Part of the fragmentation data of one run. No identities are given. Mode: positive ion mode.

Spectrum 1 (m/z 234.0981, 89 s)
{110.072, 47}
{119.035, 181}
{136.062, 655}
{174.112, 101}
{234.099, 999}

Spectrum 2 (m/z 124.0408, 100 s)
{78.034, 179}
{79.040, 22}
{80.049, 177}
{106.029, 22}
{124.039, 999}

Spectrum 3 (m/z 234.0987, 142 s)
{119.035, 175}
{136.062, 623}
{137.064, 39}
{174.112, 72}
{234.098, 999}

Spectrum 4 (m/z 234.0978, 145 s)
{94.040, 36}
{119.036, 160}
{136.062, 682}
{174.113, 98}
{234.099, 999}

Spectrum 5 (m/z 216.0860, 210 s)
{81.033, 41}
{101.060, 52}
{118.086, 52}
{119.035, 82}
{136.062, 537}
{158.118, 392}
{159.121, 56}
{188.094, 83}
{216.088, 999}

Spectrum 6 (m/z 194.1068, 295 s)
{96.996, 153}
{115.007, 100}
{118.054, 104}
{125.054, 53}
{127.060, 305}
{136.065, 999}
{145.070, 514}
{154.076, 61}
{155.038, 77}
{173.050, 79}

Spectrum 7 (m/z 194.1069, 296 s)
{59.049, 39}
{96.034, 44}
{96.997, 152}
{105.038, 36}
{115.007, 126}
{116.049, 59}
{118.054, 165}
{125.055, 61}
{127.059, 357}
{136.065, 999}
{145.070, 606}
{154.075, 49}
{155.038, 106}
{173.050, 75}

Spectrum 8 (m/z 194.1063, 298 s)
{56.965, 38}
{59.049, 41}
{96.033, 34}
{96.996, 124}
{115.007, 141}
{116.049, 53}
{118.054, 140}
{125.054, 67}
{127.059, 384}
{136.065, 999}
{145.070, 576}
{154.075, 57}
{155.038, 95}
{173.048, 86}

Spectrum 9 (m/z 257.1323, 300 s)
{99.039, 57}
{117.049, 73}
{139.073, 999}
{140.076, 64}
{141.049, 108}
{158.974, 32}
{159.060, 74}
{177.071, 33}
{199.091, 125}
{217.102, 97}

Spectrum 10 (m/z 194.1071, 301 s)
{56.965, 36}
{59.049, 45}
{96.034, 36}
{96.996, 109}
{115.007, 108}
{116.049, 86}
{118.054, 164}
{125.054, 66}
{127.059, 363}
{136.065, 999}
{145.070, 650}
{154.076, 48}
{155.038, 103}
{173.048, 72}

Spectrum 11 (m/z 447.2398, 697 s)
{215.128, 40}
{447.238, 999}

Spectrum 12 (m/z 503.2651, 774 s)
{503.264, 999}

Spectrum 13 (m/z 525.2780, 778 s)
{201.113, 49}
{215.128, 43}
{525.277, 999}

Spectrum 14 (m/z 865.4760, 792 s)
{865.477, 999}

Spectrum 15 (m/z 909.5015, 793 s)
{909.501, 999}

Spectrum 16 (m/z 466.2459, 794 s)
{215.128, 81}
{466.246, 999}

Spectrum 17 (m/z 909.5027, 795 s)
{909.502, 999}

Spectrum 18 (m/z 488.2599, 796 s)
{215.127, 43}
{488.259, 999}

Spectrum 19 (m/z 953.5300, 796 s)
{953.527, 999}

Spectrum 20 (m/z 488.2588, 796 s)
{89.060, 25}
{215.128, 96}
{488.258, 999}

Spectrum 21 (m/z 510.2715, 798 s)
{215.127, 95}
{510.271, 999}

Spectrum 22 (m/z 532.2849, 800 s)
{121.075, 22}
{199.133, 21}
{215.127, 103}
{532.285, 999}

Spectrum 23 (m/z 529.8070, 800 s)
{197.118, 131}
{199.132, 151}
{215.127, 999}
{216.131, 151}

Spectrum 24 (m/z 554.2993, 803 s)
{121.075, 47}
{215.128, 154}
{216.131, 28}
{554.298, 999}

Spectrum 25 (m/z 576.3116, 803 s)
{215.126, 52}
{576.311, 999}

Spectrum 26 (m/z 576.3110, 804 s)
{121.076, 39}
{215.128, 154}
{576.311, 999}

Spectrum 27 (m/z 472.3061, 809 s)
{185.118, 46}
{472.304, 999}

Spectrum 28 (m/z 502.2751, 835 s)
{199.133, 180}
{215.128, 81}
{502.275, 999}

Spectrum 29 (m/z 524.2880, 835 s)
{109.101, 51}
{199.133, 124}
{215.128, 65}
{524.287, 999}

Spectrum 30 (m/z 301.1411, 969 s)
{245.078, 117}
{301.141, 999}

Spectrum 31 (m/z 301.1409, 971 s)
{245.079, 153}
{301.142, 999}

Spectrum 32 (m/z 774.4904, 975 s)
{86.096, 166}
{125.000, 105}
{184.073, 999}
{185.076, 59}
{195.003, 39}
{226.084, 45}
{549.488, 74}
{550.492, 44}
{603.532, 98}
{774.489, 203}

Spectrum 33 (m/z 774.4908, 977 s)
{86.097, 179}
{95.086, 23}
{104.107, 26}
{125.000, 147}
{184.074, 999}
{185.076, 57}
{195.003, 45}
{226.084, 34}
{549.488, 60}
{550.492, 22}
{603.534, 39}
{604.537, 22}
{716.451, 23}
{774.492, 194}

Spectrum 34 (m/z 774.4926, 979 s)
{60.081, 21}
{86.096, 163}
{104.106, 23}
{125.000, 111}
{184.074, 999}
{185.077, 57}
{195.003, 21}
{226.085, 16}
{549.490, 43}
{603.536, 37}
{604.535, 17}
{716.452, 29}
{774.492, 194}

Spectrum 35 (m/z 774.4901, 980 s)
{86.097, 172}
{98.984, 15}
{104.107, 31}
{125.000, 135}
{184.073, 999}
{185.077, 49}
{195.003, 24}
{226.084, 22}
{549.488, 41}
{603.533, 31}
{604.534, 17}
{716.450, 18}
{774.490, 189}

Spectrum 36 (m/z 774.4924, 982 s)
{60.081, 16}
{86.096, 168}
{98.984, 18}
{104.107, 20}
{125.000, 153}
{166.064, 15}
{184.074, 999}
{185.077, 68}
{195.003, 20}
{226.084, 25}
{549.487, 40}
{603.535, 37}
{716.449, 26}
{774.491, 207}

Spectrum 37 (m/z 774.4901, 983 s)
{71.073, 18}
{86.096, 168}
{104.107, 17}
{125.000, 132}
{166.063, 19}
{184.074, 999}
{185.076, 51}
{195.003, 15}
{226.085, 16}
{549.488, 47}
{550.492, 15}
{603.534, 31}
{716.451, 20}
{774.491, 213}

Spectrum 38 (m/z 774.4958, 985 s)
{60.081, 17}
{71.073, 15}
{86.096, 171}
{104.107, 18}
{125.000, 154}
{184.074, 999}
{185.077, 31}
{195.003, 17}
{226.085, 18}
{549.487, 55}
{550.490, 16}
{603.535, 27}
{716.450, 18}
{774.491, 208}

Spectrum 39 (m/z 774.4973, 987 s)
{86.096, 175}
{104.107, 19}
{125.000, 146}
{184.074, 999}
{185.078, 58}
{195.003, 25}
{226.084, 27}
{549.488, 52}
{550.492, 24}
{603.532, 36}
{716.448, 31}
{774.491, 211}

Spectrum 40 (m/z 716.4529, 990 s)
{166.975, 135}
{434.194, 69}
{575.504, 322}
{576.506, 166}
{577.516, 44}
{716.450, 999}

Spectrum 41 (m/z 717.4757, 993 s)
{81.070, 155}
{166.975, 630}
{434.196, 361}
{575.504, 999}
{576.506, 459}
{577.511, 167}

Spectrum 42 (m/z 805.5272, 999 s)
{184.074, 49}
{805.528, 999}

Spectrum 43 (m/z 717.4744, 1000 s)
{166.975, 222}
{434.195, 141}
{575.503, 492}
{576.505, 221}
{577.516, 89}
{717.471, 999}

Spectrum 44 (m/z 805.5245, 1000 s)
{132.066, 55}
{805.527, 999}

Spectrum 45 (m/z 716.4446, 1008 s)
{69.069, 35}
{166.975, 165}
{434.194, 106}
{575.503, 275}
{576.507, 105}
{577.512, 47}
{716.450, 999}

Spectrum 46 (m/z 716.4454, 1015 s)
{166.976, 142}
{434.195, 109}
{575.503, 225}
{576.507, 74}
{577.517, 44}
{716.451, 999}

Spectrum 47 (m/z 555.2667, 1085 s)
{124.937, 64}
{198.974, 960}
{463.219, 65}
{553.349, 67}
{553.686, 52}
{555.267, 999}

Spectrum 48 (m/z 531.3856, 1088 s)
{69.070, 22}
{176.993, 23}
{195.003, 999}
{196.007, 23}
{339.290, 250}
{340.294, 42}
{531.386, 380}

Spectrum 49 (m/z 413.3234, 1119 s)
{81.070, 53}
{95.086, 49}
{159.117, 64}
{395.368, 153}
{396.370, 45}
{413.323, 999}

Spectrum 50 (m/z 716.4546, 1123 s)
{166.974, 39}
{434.195, 80}
{575.504, 90}
{576.507, 38}
{577.519, 209}
{578.527, 48}
{716.451, 999}

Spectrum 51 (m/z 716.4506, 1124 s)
{166.975, 37}
{434.195, 81}
{456.239, 38}
{575.503, 65}
{577.517, 210}
{578.522, 67}
{716.450, 999}

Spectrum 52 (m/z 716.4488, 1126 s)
{434.196, 57}
{575.502, 55}
{576.508, 34}
{577.519, 131}
{578.521, 70}
{716.450, 999}

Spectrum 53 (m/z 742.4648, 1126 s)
{195.003, 188}
{460.210, 52}
{742.465, 999}

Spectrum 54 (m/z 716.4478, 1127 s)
{166.975, 42}
{434.195, 65}
{575.504, 59}
{577.518, 193}
{578.520, 48}
{716.449, 999}

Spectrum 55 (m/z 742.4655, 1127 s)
{195.003, 159}
{460.211, 53}
{740.518, 44}
{742.466, 999}

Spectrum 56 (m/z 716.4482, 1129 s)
{166.974, 30}
{434.194, 56}
{575.500, 53}
{576.505, 29}
{577.517, 159}
{578.522, 59}
{716.450, 999}

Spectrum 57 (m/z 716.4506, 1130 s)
{166.975, 40}
{434.195, 54}
{575.503, 58}
{577.518, 137}
{578.524, 33}
{716.451, 999}

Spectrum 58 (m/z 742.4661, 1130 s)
{195.003, 170}
{460.209, 58}
{742.466, 999}

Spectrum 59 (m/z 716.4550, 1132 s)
{166.975, 51}
{434.196, 68}
{456.237, 33}
{575.503, 55}
{577.520, 117}
{578.522, 53}
{716.450, 999}

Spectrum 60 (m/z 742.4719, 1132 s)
{195.003, 189}
{460.211, 70}
{742.466, 999}

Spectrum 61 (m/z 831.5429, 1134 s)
{831.544, 999}

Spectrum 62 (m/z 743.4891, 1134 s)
{195.003, 86}
{460.211, 28}
{743.491, 999}

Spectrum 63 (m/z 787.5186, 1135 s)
{182.058, 27}
{240.100, 29}
{549.490, 16}
{787.518, 999}

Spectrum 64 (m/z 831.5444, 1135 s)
{831.545, 999}

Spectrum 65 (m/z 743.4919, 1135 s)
{195.003, 27}
{460.211, 12}
{743.491, 999}

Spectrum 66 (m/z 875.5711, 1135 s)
{595.328, 11}
{875.570, 999}

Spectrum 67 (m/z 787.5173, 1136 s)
{182.057, 13}
{240.100, 15}
{507.277, 8}
{549.487, 6}
{787.517, 999}

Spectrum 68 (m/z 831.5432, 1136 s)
{551.304, 10}
{831.542, 999}

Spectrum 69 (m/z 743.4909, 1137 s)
{195.003, 16}
{460.210, 6}
{743.491, 999}

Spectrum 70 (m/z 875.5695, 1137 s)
{595.330, 12}
{875.569, 999}

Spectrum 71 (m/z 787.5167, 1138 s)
{182.058, 16}
{240.100, 18}
{507.279, 7}
{549.486, 12}
{787.516, 999}

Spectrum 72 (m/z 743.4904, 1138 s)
{195.003, 32}
{460.211, 9}
{743.490, 999}

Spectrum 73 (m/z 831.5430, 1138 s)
{831.543, 999}

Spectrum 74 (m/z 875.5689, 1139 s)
{595.330, 12}
{742.463, 13}
{764.449, 17}
{875.569, 999}

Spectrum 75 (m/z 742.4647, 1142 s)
{195.003, 138}
{460.211, 53}
{742.466, 999}

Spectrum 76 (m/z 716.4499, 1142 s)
{166.975, 39}
{434.195, 49}
{456.238, 26}
{575.504, 29}
{577.519, 80}
{578.522, 30}
{716.450, 999}

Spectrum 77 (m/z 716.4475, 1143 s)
{166.975, 24}
{434.195, 41}
{435.197, 22}
{456.238, 38}
{575.505, 33}
{577.519, 94}
{578.525, 26}
{716.451, 999}

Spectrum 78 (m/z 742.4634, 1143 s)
{195.003, 125}
{460.209, 36}
{742.465, 999}

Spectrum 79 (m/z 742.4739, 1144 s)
{195.004, 102}
{460.211, 49}
{742.465, 999}

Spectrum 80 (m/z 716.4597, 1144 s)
{166.974, 42}
{434.196, 67}
{456.239, 32}
{575.504, 23}
{577.518, 60}
{716.451, 999}

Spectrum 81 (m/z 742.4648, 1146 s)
{195.004, 64}
{460.212, 39}
{742.467, 999}

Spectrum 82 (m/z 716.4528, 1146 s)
{166.974, 27}
{434.195, 68}
{575.502, 28}
{577.519, 88}
{716.450, 999}

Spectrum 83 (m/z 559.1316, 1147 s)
{559.131, 999}
{559.345, 149}

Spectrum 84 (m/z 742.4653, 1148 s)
{195.003, 85}
{460.209, 49}
{742.466, 999}

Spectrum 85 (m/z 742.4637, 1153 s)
{195.003, 67}
{460.210, 36}
{742.466, 999}

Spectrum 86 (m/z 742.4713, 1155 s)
{195.003, 63}
{460.210, 42}
{742.467, 999}

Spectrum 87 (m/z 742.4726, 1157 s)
{195.003, 58}
{460.212, 48}
{742.467, 999}

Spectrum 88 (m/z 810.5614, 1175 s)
{84.081, 139}
{120.966, 163}
{204.040, 445}
{262.082, 187}
{571.469, 80}
{669.446, 172}
{670.450, 81}
{750.505, 164}
{751.508, 78}
{752.520, 999}
{753.522, 463}
{754.525, 118}
{792.551, 78}
{810.560, 60}

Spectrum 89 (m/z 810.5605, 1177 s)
{84.081, 140}
{120.966, 178}
{204.040, 511}
{262.082, 188}
{571.469, 97}
{669.447, 205}
{670.448, 59}
{750.505, 159}
{751.509, 85}
{752.519, 999}
{753.523, 438}
{754.527, 106}
{792.552, 80}
{810.560, 55}

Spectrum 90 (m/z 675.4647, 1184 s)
{60.080, 6}
{86.096, 33}
{125.000, 28}
{156.034, 6}
{184.073, 238}
{185.077, 8}
{401.299, 6}
{673.444, 8}
{675.464, 999}

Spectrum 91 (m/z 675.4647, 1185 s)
{86.096, 16}
{125.000, 18}
{156.033, 5}
{184.073, 130}
{185.077, 6}
{675.464, 999}

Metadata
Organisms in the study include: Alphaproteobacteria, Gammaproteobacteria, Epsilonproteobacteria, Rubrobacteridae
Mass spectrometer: maXis
Material: bacterial cells
Method: C18 reversed phase, positive ESI, maXis QToF
Extract: acetone extract of biomass
Project: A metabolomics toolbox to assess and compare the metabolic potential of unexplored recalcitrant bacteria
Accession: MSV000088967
